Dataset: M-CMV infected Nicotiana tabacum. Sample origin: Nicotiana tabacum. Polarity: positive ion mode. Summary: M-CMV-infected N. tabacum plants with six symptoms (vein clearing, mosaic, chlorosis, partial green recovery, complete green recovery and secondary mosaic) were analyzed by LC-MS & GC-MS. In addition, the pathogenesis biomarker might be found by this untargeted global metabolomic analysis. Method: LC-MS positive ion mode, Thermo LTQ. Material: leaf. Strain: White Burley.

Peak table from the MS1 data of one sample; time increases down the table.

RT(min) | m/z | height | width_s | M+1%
5.24 | 376.5 | 8.1e4 | 2 | -
5.24 | 324.5 | 5.6e6 | 2 | 20
5.24 | 323.7 | 1.3e6 | 1 | -
5.24 | 346.4 | 9.0e5 | 2 | 23
5.24 | 647.4 | 4.3e5 | 2 | -
5.24 | 345.5 | 2.1e5 | 3 | -
5.24 | 669.5 | 1.8e5 | 2 | 50
5.24 | 377.6 | 1.3e5 | 2 | -
5.24 | 668.6 | 1.1e5 | 2 | -
5.25 | 296.3 | 1.5e5 | 2 | 28
5.26 | 235.3 | 8.7e4 | 2 | -
5.26 | 729.5 | 7.0e4 | 3 | 36
5.27 | 701.5 | 3.2e5 | 2 | 39
5.27 | 340.2 | 2.8e5 | 1 | 22
5.27 | 696.3 | 1.4e5 | 3 | 60
5.27 | 671.6 | 1.0e5 | 2 | 29
5.28 | 249.3 | 8.2e4 | 2 | 27
5.29 | 338.4 | 5.0e5 | 4 | 35
5.29 | 681.7 | 1.4e5 | 2 | 45
5.29 | 675.5 | 6.9e4 | 3 | 59
5.29 | 360.4 | 4.4e5 | 2 | 19
5.29 | 365.3 | 1.6e5 | 2 | 25
5.29 | 384.2 | 1.3e5 | 3 | -
5.30 | 359.7 | 9.3e4 | 2 | -
5.31 | 255.3 | 7.1e5 | 2 | 18
5.31 | 220.3 | 7.7e4 | 1 | 24
5.31 | 277.3 | 7.6e4 | 2 | -
5.31 | 555.0 | 7.1e4 | 2 | -
5.31 | 743.5 | 6.9e4 | 2 | 45
5.32 | 279.2 | 3.5e6 | 3 | 17
5.32 | 579.1 | 7.8e5 | 2 | 25
5.32 | 301.3 | 7.7e5 | 3 | 17
5.33 | 504.2 | 2.6e5 | 2 | 23
5.33 | 295.8 | 1.2e5 | 2 | -
5.33 | 510.5 | 8.6e4 | 2 | 19
5.34 | 573.5 | 1.3e5 | 3 | 17
5.34 | 578.4 | 1.3e5 | 2 | -
5.34 | 289.3 | 1.2e5 | 2 | -
5.34 | 271.3 | 1.2e5 | 2 | -
5.36 | 399.3 | 9.5e4 | 2 | 20
